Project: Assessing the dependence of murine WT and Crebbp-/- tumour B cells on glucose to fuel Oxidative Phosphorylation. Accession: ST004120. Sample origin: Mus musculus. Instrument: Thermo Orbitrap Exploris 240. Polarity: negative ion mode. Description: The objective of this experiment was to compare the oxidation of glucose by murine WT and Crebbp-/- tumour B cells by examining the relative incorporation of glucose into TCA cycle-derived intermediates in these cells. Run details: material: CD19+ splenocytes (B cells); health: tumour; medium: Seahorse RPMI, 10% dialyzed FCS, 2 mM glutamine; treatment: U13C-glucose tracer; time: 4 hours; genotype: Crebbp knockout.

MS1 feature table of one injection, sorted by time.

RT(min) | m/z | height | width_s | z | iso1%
15.62 | 460.754 | 7.2e4 | 11 | - | -
15.62 | 658.668 | 6.6e4 | 8 | - | -
15.62 | 862.527 | 6.4e4 | 11 | - | -
15.62 | 422.798 | 6.1e4 | 11 | - | -
15.62 | 840.545 | 5.4e4 | 7 | - | -
15.62 | 598.666 | 4.9e4 | 8 | - | -
15.62 | 538.702 | 4.5e4 | 11 | - | -
15.62 | 742.650 | 4.4e4 | 9 | - | -
15.62 | 569.703 | 4.3e4 | 7 | - | -
15.62 | 665.676 | 4.2e4 | 11 | - | -
15.62 | 503.751 | 4.0e4 | 14 | - | -
15.62 | 682.648 | 4.0e4 | 8 | - | -
15.62 | 398.818 | 4.0e4 | 9 | - | -
15.62 | 726.612 | 3.8e4 | 12 | - | -
15.63 | 481.739 | 3.8e4 | 11 | - | -
15.65 | 472.751 | 6.7e4 | 12 | - | -
15.65 | 740.588 | 6.6e4 | 9 | - | -
15.65 | 622.685 | 4.8e4 | 9 | - | -
15.66 | 93.001 | 1.1e5 | 264 | - | -
15.66 | 554.729 | 3.6e4 | 11 | - | -
15.68 | 688.657 | 4.3e4 | 15 | - | -
15.71 | 509.759 | 3.6e4 | 8 | - | -
15.72 | 115.004 | 5.4e4 | 10 | - | -
15.72 | 632.729 | 3.8e4 | 8 | - | -
15.72 | 266.011 | 3.8e4 | 39 | - | -
15.74 | 676.693 | 5.8e4 | 9 | - | -
15.76 | 532.773 | 7.4e4 | 13 | - | -
15.77 | 554.754 | 1.1e5 | 13 | - | -
15.77 | 440.803 | 6.2e4 | 13 | - | -
15.77 | 312.876 | 4.0e4 | 17 | - | -
15.79 | 310.878 | 4.2e5 | 20 | - | -
15.79 | 432.816 | 3.6e5 | 13 | - | -
15.79 | 162.960 | 3.0e5 | 13 | - | -
15.79 | 350.870 | 2.6e5 | 18 | - | -
15.79 | 416.842 | 2.2e5 | 12 | - | -
15.79 | 472.808 | 1.4e5 | 12 | - | -
15.79 | 538.780 | 7.6e4 | 10 | - | -
15.79 | 456.834 | 7.1e4 | 12 | - | -
15.79 | 424.829 | 5.8e4 | 6 | - | -
15.79 | 660.719 | 5.5e4 | 8 | - | -
15.79 | 594.747 | 5.0e4 | 10 | - | -
15.79 | 578.773 | 4.6e4 | 7 | - | -
15.79 | 434.813 | 3.8e4 | 13 | - | -
15.79 | 516.798 | 3.8e4 | 11 | - | -
15.79 | 644.745 | 3.7e4 | 7 | - | -
15.81 | 74.025 | 1.2e5 | 19 | - | -
15.81 | 482.765 | 3.9e4 | 17 | - | -
15.84 | 360.827 | 5.6e4 | 22 | - | -
15.84 | 410.825 | 5.6e4 | 24 | - | -
15.84 | 256.864 | 3.9e4 | 25 | - | -
15.84 | 216.931 | 3.8e4 | 40 | - | -
15.84 | 402.820 | 3.7e4 | 18 | - | -
15.86 | 426.798 | 6.0e4 | 19 | - | -
15.86 | 282.903 | 5.1e4 | 24 | - | -
15.86 | 296.856 | 4.7e4 | 19 | - | -
15.86 | 362.828 | 4.1e4 | 19 | - | -
15.87 | 94.993 | 3.2e5 | 36 | - | -
15.87 | 466.791 | 3.9e4 | 19 | - | -
15.90 | 240.890 | 6.6e4 | 30 | - | -
15.90 | 409.931 | 3.7e4 | 25 | - | -
15.92 | 174.918 | 4.2e4 | 27 | - | -
15.94 | 327.985 | 7.7e4 | 27 | - | -
15.94 | 278.882 | 7.7e4 | 31 | - | -
15.94 | 287.993 | 3.8e4 | 32 | - | -
15.94 | 346.854 | 3.6e4 | 25 | - | -
15.95 | 94.993 | 3.4e5 | 6 | - | -
15.97 | 262.904 | 4.1e4 | 26 | - | -
15.99 | 238.889 | 1.1e5 | 32 | - | -
15.99 | 393.957 | 6.0e4 | 27 | - | -
16.00 | 344.853 | 7.0e4 | 30 | - | -
16.00 | 280.882 | 5.0e4 | 28 | - | -
16.02 | 91.022 | 4.6e5 | 8 | - | -
16.05 | 200.957 | 5.5e4 | 117 | - | -
16.07 | 228.932 | 4.9e5 | 43 | - | -
16.07 | 334.896 | 1.8e5 | 7 | - | -
16.07 | 294.904 | 1.8e5 | 12 | - | -
16.07 | 400.868 | 1.4e5 | 4 | - | -
16.07 | 268.924 | 1.1e5 | 11 | - | -
16.07 | 522.806 | 4.8e4 | 9 | - | -
16.07 | 312.914 | 4.3e4 | 25 | - | -
16.07 | 103.999 | 4.0e4 | 224 | - | -
16.07 | 394.851 | 3.6e4 | 43 | - | -
16.12 | 194.906 | 5.8e5 | 7 | - | -
16.12 | 195.906 | 8.3e4 | 7 | - | -
16.12 | 266.929 | 4.9e4 | 56 | - | -
16.14 | 74.025 | 1.1e5 | 4 | - | -
16.15 | 129.019 | 5.7e4 | 217 | - | -
16.19 | 224.916 | 7.9e4 | 78 | - | -
16.22 | 264.908 | 4.7e4 | 62 | - | -
16.24 | 74.025 | 1.2e5 | 8 | - | -
16.24 | 377.983 | 5.7e4 | 80 | - | -
16.27 | 73.030 | 4.0e5 | 26 | - | -
16.29 | 165.058 | 6.8e4 | 10 | - | -
16.29 | 118.952 | 3.9e4 | 151 | - | -
16.32 | 94.993 | 3.9e5 | 22 | - | -
16.34 | 91.022 | 5.2e5 | 25 | - | -
16.34 | 74.025 | 1.1e5 | 8 | - | -
16.35 | 196.936 | 6.2e4 | 198 | - | -
16.39 | 73.030 | 3.9e5 | 8 | - | -
16.39 | 222.915 | 1.8e5 | 202 | - | -
